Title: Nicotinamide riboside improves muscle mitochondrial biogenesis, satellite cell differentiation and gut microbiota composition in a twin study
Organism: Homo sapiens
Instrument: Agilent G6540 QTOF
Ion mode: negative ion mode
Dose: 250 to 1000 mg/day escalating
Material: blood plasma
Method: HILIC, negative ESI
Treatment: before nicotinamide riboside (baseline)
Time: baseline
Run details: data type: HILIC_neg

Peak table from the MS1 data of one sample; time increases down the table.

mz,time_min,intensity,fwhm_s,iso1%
644.992,11.43,1.2e3,9,-
639.006,11.43,1.1e3,9,-
398.996,11.43,1.1e3,23,-
417.002,11.43,1.1e3,6,-
246.983,11.43,9.1e2,8,-
274.993,11.43,8.4e2,6,-
372.997,11.44,1.2e3,17,-
510.993,11.44,1.2e3,15,-
619.001,11.44,1.2e3,17,-
340.999,11.44,1.1e3,7,-
815.003,11.44,1.1e3,31,-
370.994,11.44,1.0e3,4,-
791.003,11.44,9.7e2,26,-
288.997,11.44,9.2e2,11,-
476.996,11.45,1.1e3,28,-
867.004,11.45,1.0e3,17,-
284.996,11.45,8.4e2,5,-
1017.016,11.45,8.1e2,7,-
822.995,11.45,8.0e2,12,-
637.001,11.46,1.2e3,50,-
727.000,11.46,1.1e3,20,-
749.003,11.46,1.0e3,38,-
638.998,11.47,1.1e3,41,-
844.999,11.47,1.0e3,45,-
743.003,11.47,9.7e2,26,-
783.000,11.47,8.3e2,34,-
450.993,11.48,1.2e3,12,-
581.001,11.48,1.1e3,20,51
354.994,11.48,1.1e3,4,-
412.996,11.48,1.1e3,43,-
813.001,11.48,8.8e2,17,-
291.005,11.48,8.7e2,7,-
861.007,11.48,8.0e2,20,-
588.996,11.49,1.2e3,29,-
348.993,11.49,1.2e3,34,-
438.994,11.49,1.1e3,6,-
628.997,11.49,1.0e3,11,-
695.004,11.49,9.8e2,9,-
497.000,11.49,9.7e2,9,-
929.007,11.49,9.2e2,81,-
330.994,11.49,9.1e2,12,-
907.004,11.49,8.2e2,28,-
258.997,11.49,7.8e2,16,-
564.998,11.50,1.2e3,7,-
570.995,11.50,1.1e3,34,-
568.999,11.50,1.1e3,45,-
560.998,11.50,1.1e3,34,-
905.009,11.50,9.3e2,12,-
877.008,11.50,8.9e2,29,-
863.006,11.50,8.6e2,29,-
947.003,11.50,7.9e2,56,-
513.001,11.51,1.2e3,5,-
386.995,11.51,1.1e3,7,-
558.998,11.51,1.1e3,17,-
336.990,11.51,1.1e3,14,-
592.998,11.51,1.1e3,45,-
857.007,11.51,1.0e3,28,-
648.991,11.51,8.3e2,6,-
394.988,11.52,1.1e3,4,-
259.000,11.52,1.1e3,35,-
821.005,11.52,1.1e3,37,-
700.999,11.52,9.7e2,18,-
909.001,11.52,9.6e2,19,-
804.997,11.52,8.3e2,8,-
494.983,11.53,1.2e3,5,-
352.990,11.53,1.1e3,7,-
286.990,11.53,1.1e3,7,-
334.994,11.53,1.0e3,15,-
761.005,11.53,1.0e3,36,-
851.007,11.53,9.9e2,18,-
725.004,11.53,9.5e2,21,-
620.998,11.54,1.1e3,6,-
670.998,11.54,1.1e3,15,-
520.996,11.54,1.0e3,23,-
236.982,11.54,9.4e2,6,-
875.005,11.54,8.7e2,41,-
690.992,11.54,8.2e2,6,-
233.005,11.54,7.9e2,6,-
913.005,11.54,7.7e2,36,-
496.994,11.55,1.1e3,6,-
290.988,11.55,8.9e2,9,-
418.991,11.56,1.1e3,8,-
278.989,11.56,9.1e2,12,-
870.998,11.56,9.0e2,7,-
784.997,11.56,7.8e2,4,-
378.993,11.57,1.2e3,7,-
683.000,11.57,1.1e3,12,-
360.992,11.57,1.1e3,17,-
492.996,11.57,1.1e3,21,-
721.002,11.57,1.0e3,47,-
839.011,11.57,1.0e3,7,-
902.998,11.57,8.2e2,9,-
412.992,11.58,1.1e3,4,-
240.992,11.58,9.9e2,14,-
715.007,11.58,9.8e2,4,-
558.990,11.58,9.6e2,6,-
934.998,11.58,7.6e2,10,-
306.997,11.59,1.1e3,20,-
684.997,11.59,9.8e2,10,-
421.001,11.59,9.7e2,4,-
899.011,11.59,9.3e2,6,-
246.985,11.59,8.8e2,2,-
829.006,11.59,8.8e2,35,-
760.999,11.59,8.5e2,9,-
707.002,11.60,1.1e3,67,-
250.994,11.60,1.1e3,20,-
825.003,11.60,9.8e2,48,-
688.992,11.60,8.5e2,4,-
959.013,11.60,8.3e2,15,-
518.991,11.61,1.0e3,7,-
653.007,11.61,9.2e2,4,-
291.009,11.61,7.8e2,2,-
304.995,11.61,7.8e2,4,-
691.000,11.62,1.1e3,26,-
548.993,11.62,1.1e3,5,-
711.001,11.62,1.1e3,56,-
660.999,11.62,1.0e3,16,-
632.995,11.62,9.4e2,7,-
755.000,11.62,9.1e2,24,-
769.002,11.62,9.1e2,35,-
849.006,11.62,8.8e2,36,-
681.000,11.63,1.2e3,37,-
510.998,11.63,1.1e3,5,-
546.994,11.63,1.0e3,6,-
895.005,11.63,8.5e2,41,-
610.999,11.64,1.1e3,44,-
336.995,11.64,1.1e3,7,-
669.004,11.64,1.0e3,17,-
448.993,11.64,9.8e2,6,-
497.000,11.64,9.5e2,10,-
601.001,11.64,9.3e2,5,-
755.006,11.64,9.3e2,8,-
661.004,11.64,9.1e2,6,-
887.005,11.64,8.7e2,34,-
891.015,11.64,8.4e2,4,-
931.009,11.64,8.2e2,28,-
883.002,11.65,1.1e3,45,-
733.003,11.65,1.1e3,54,-
272.993,11.65,1.0e3,13,-
650.995,11.65,8.9e2,6,-
386.991,11.66,1.1e3,4,-
360.990,11.66,1.0e3,6,-
629.003,11.66,9.9e2,10,-
919.017,11.66,9.2e2,4,-
865.008,11.66,8.2e2,24,-
480.999,11.67,1.2e3,6,-
422.991,11.67,1.1e3,6,-
312.990,11.67,1.0e3,5,-
618.993,11.67,9.7e2,7,-
795.004,11.67,9.1e2,17,-
418.989,11.68,1.2e3,4,-
528.997,11.68,1.2e3,40,-
675.002,11.68,1.0e3,13,-
555.003,11.68,1.0e3,6,-
608.995,11.68,9.6e2,21,-
316.987,11.68,9.4e2,7,-
915.008,11.68,7.9e2,9,-
617.009,11.69,1.1e3,7,-
364.992,11.69,1.0e3,7,-
298.995,11.69,1.0e3,34,-
717.000,11.69,9.8e2,31,-
304.988,11.69,9.4e2,4,-
917.016,11.69,7.8e2,7,-
688.995,11.70,1.1e3,7,-
532.996,11.70,1.1e3,21,-
286.979,11.70,1.1e3,4,-
442.991,11.70,1.0e3,8,-
362.994,11.70,1.0e3,18,-
791.006,11.70,8.3e2,20,-
322.991,11.71,1.1e3,4,-
424.994,11.71,1.1e3,5,-
320.996,11.71,1.1e3,19,-
557.000,11.71,1.1e3,9,-
292.992,11.71,1.0e3,8,-
805.007,11.71,9.2e2,9,-
813.012,11.71,9.0e2,8,-
989.007,11.71,7.9e2,12,-
671.007,11.72,1.0e3,9,-
577.001,11.72,1.0e3,10,-
560.998,11.72,1.0e3,12,-
382.998,11.72,9.9e2,5,-
873.007,11.72,9.2e2,61,-
789.008,11.72,9.0e2,19,-
521.001,11.72,8.7e2,6,-
302.989,11.72,8.7e2,11,-
894.997,11.72,8.6e2,39,-
897.008,11.72,8.5e2,47,-
885.007,11.72,8.0e2,56,-
657.002,11.73,1.2e3,32,-
544.996,11.73,1.2e3,6,-
366.996,11.73,1.1e3,25,-
512.995,11.73,1.1e3,17,-
678.998,11.73,1.1e3,28,-
342.988,11.73,1.0e3,6,-
857.010,11.73,9.8e2,6,-
725.003,11.73,9.4e2,7,-
282.997,11.73,8.7e2,4,-
651.004,11.74,1.1e3,12,-
380.991,11.74,9.8e2,6,-
316.994,11.74,9.0e2,10,-
588.991,11.74,8.7e2,4,-
776.994,11.74,8.2e2,9,-
677.000,11.75,1.1e3,44,-
604.994,11.75,9.4e2,7,-
837.006,11.75,9.1e2,35,-
785.005,11.75,9.0e2,26,-
266.990,11.75,7.8e2,12,-
737.003,11.76,1.2e3,30,-
621.000,11.76,1.2e3,22,-
630.999,11.76,1.1e3,29,-
592.996,11.76,1.1e3,7,-
749.008,11.76,1.1e3,6,-
641.000,11.76,1.0e3,29,-
763.002,11.76,1.0e3,57,-
240.994,11.76,9.8e2,4,-
496.996,11.76,9.5e2,10,-
759.006,11.76,9.5e2,20,-
859.006,11.76,9.0e2,53,-
247.000,11.76,8.9e2,11,-
654.995,11.77,1.1e3,7,-
660.996,11.77,1.1e3,8,-
442.998,11.77,1.0e3,5,-
331.000,11.77,9.4e2,8,-
543.002,11.77,9.0e2,6,-
864.995,11.77,8.2e2,4,-
520.997,11.78,1.2e3,27,-
693.002,11.78,1.1e3,50,-
510.993,11.78,1.0e3,7,-
765.010,11.78,9.6e2,6,-
192.992,11.78,9.4e2,13,-
790.995,11.78,9.1e2,4,-
700.996,11.78,9.1e2,9,-
310.992,11.78,7.8e2,14,-
474.998,11.79,1.2e3,18,-
494.991,11.79,1.1e3,23,-
392.993,11.79,1.1e3,6,-
614.995,11.79,1.1e3,12,-
236.980,11.79,1.0e3,19,-
507.000,11.79,9.9e2,4,-
382.993,11.79,8.7e2,4,-
813.005,11.79,8.4e2,23,-
980.998,11.79,7.7e2,4,-
322.995,11.80,1.1e3,11,-
652.997,11.80,1.1e3,17,-
518.996,11.80,1.1e3,13,-
739.004,11.80,1.0e3,30,-
683.001,11.80,1.0e3,19,-
334.991,11.80,9.9e2,11,-
815.005,11.80,9.6e2,32,-
763.000,11.80,9.5e2,12,-
921.012,11.80,8.9e2,22,-
412.997,11.81,1.1e3,11,-
704.995,11.81,1.1e3,6,-
581.003,11.81,1.1e3,11,-
286.986,11.81,8.8e2,8,-
919.003,11.81,7.7e2,14,-
568.995,11.82,1.0e3,15,-
352.996,11.82,1.0e3,12,-
769.016,11.82,8.2e2,6,-
310.998,11.82,7.7e2,6,-
698.995,11.84,1.0e3,7,-
302.991,11.84,8.9e2,15,-
348.995,11.84,8.3e2,10,-
685.008,11.84,8.2e2,5,-
995.008,11.84,7.9e2,20,-
493.002,11.85,1.2e3,3,-
274.993,11.85,1.1e3,19,-
428.998,11.85,9.7e2,5,-
805.002,11.85,9.0e2,9,-
867.011,11.85,7.8e2,7,-
588.997,11.86,1.2e3,5,-
514.996,11.86,1.2e3,12,-
330.983,11.86,1.1e3,4,-
684.998,11.86,1.0e3,9,-
420.999,11.86,9.8e2,6,-
290.998,11.86,9.2e2,3,-
364.994,11.86,9.1e2,15,-
879.010,11.86,8.5e2,23,-
933.007,11.86,8.2e2,62,-
951.009,11.86,7.9e2,20,-
529.002,11.87,1.1e3,3,-
591.004,11.87,9.4e2,4,-
969.007,11.87,8.4e2,23,-
743.009,11.87,8.3e2,5,-
552.992,11.88,1.1e3,9,-
709.001,11.88,1.1e3,46,-
807.003,11.88,1.0e3,68,43
256.986,11.88,8.9e2,4,-
380.996,11.89,1.1e3,18,-
538.998,11.89,1.1e3,12,-
701.000,11.89,1.1e3,22,-
668.996,11.89,1.0e3,9,-
801.011,11.89,8.6e2,5,-
720.999,11.89,8.3e2,20,-
399.000,11.89,7.7e2,7,-
711.000,11.90,1.2e3,27,-
336.994,11.90,9.2e2,5,-
949.006,11.90,8.5e2,15,-
663.004,11.91,1.2e3,50,-
530.998,11.91,1.1e3,6,-
338.991,11.91,1.1e3,10,-
627.001,11.91,1.1e3,23,-
789.000,11.91,9.4e2,32,-
768.994,11.91,9.3e2,11,-
841.009,11.91,9.1e2,25,-
304.994,11.91,8.9e2,4,-
250.996,11.91,8.5e2,7,-
606.997,11.92,1.2e3,29,-
825.004,11.92,8.6e2,17,-
843.010,11.92,7.7e2,6,-
168.990,11.92,7.6e2,17,-
599.006,11.93,1.0e3,5,-
651.001,11.93,9.8e2,12,-
582.992,11.93,9.6e2,7,-
290.998,11.93,8.1e2,4,-
564.999,11.94,1.1e3,47,-
791.005,11.94,1.1e3,9,-
286.984,11.94,1.0e3,7,-
624.996,11.94,9.5e2,6,-
944.997,11.94,8.2e2,7,-
348.993,11.95,1.2e3,3,-
534.994,11.95,1.1e3,16,-
729.004,11.95,1.1e3,62,-
410.995,11.95,1.1e3,13,-
911.008,11.95,9.4e2,50,-
817.008,11.95,9.2e2,9,-
889.007,11.95,8.1e2,4,-
658.998,11.96,1.1e3,35,-
388.999,11.96,1.0e3,7,-
644.990,11.96,9.6e2,9,-
783.005,11.96,9.3e2,17,-
328.990,11.96,9.0e2,2,-
742.999,11.97,1.1e3,21,-
757.004,11.97,1.0e3,23,-
476.994,11.97,9.9e2,6,-
775.003,11.97,9.7e2,37,-
238.996,11.97,8.9e2,26,-
989.004,11.97,8.6e2,12,-
1021.015,11.97,8.3e2,20,-
669.005,11.98,1.1e3,9,-
336.989,11.98,1.1e3,9,-
592.999,11.98,1.0e3,20,-
404.998,11.98,9.9e2,9,-
478.991,11.98,9.3e2,10,-
604.994,11.98,9.0e2,6,-
562.999,11.99,1.2e3,92,-
717.001,11.99,1.2e3,18,-
362.993,11.99,9.7e2,14,-
867.000,11.99,8.4e2,31,-
488.994,12.00,1.2e3,30,-
528.997,12.00,1.1e3,13,-
340.995,12.00,1.1e3,12,-
398.999,12.00,8.9e2,5,-
963.009,12.00,8.2e2,48,-
392.994,12.01,1.1e3,9,-
360.998,12.01,9.1e2,6,-
461.002,12.02,1.1e3,4,-
625.003,12.02,1.1e3,21,-
284.996,12.02,1.1e3,26,-
274.995,12.02,1.0e3,4,-
312.990,12.02,1.0e3,13,-
715.007,12.02,9.7e2,5,-
839.004,12.02,7.8e2,30,-
905.002,12.02,7.6e2,6,-
505.003,12.03,1.1e3,15,-
398.994,12.04,9.3e2,13,-
762.991,12.04,8.5e2,6,-
290.987,12.04,8.3e2,6,-
386.993,12.05,1.2e3,31,-
632.999,12.05,1.1e3,9,-
480.993,12.05,1.1e3,15,-
729.003,12.05,1.0e3,8,-
733.001,12.05,9.3e2,19,-
925.009,12.05,8.4e2,41,-
598.993,12.06,1.2e3,9,-
530.993,12.06,1.1e3,4,-
316.994,12.06,9.8e2,7,-
320.998,12.06,9.4e2,17,-
786.995,12.06,8.0e2,7,-
917.007,12.06,7.9e2,18,-
278.990,12.07,1.2e3,29,-
558.998,12.07,1.1e3,29,-
417.000,12.07,1.0e3,6,-
338.996,12.07,1.0e3,6,-
250.993,12.07,9.8e2,28,-
781.004,12.07,9.1e2,31,-
821.003,12.07,8.9e2,7,-
801.002,12.07,8.5e2,28,-
727.003,12.08,1.2e3,29,-
551.004,12.08,9.6e2,6,-
610.995,12.08,9.4e2,7,-
617.004,12.08,9.3e2,15,-
506.994,12.09,1.2e3,18,-
405.000,12.09,1.1e3,4,-
392.988,12.09,1.0e3,4,-
785.006,12.09,1.0e3,23,-
803.006,12.09,9.0e2,42,-
484.991,12.10,1.1e3,7,-
560.996,12.10,1.1e3,15,-
827.004,12.10,9.2e2,23,-
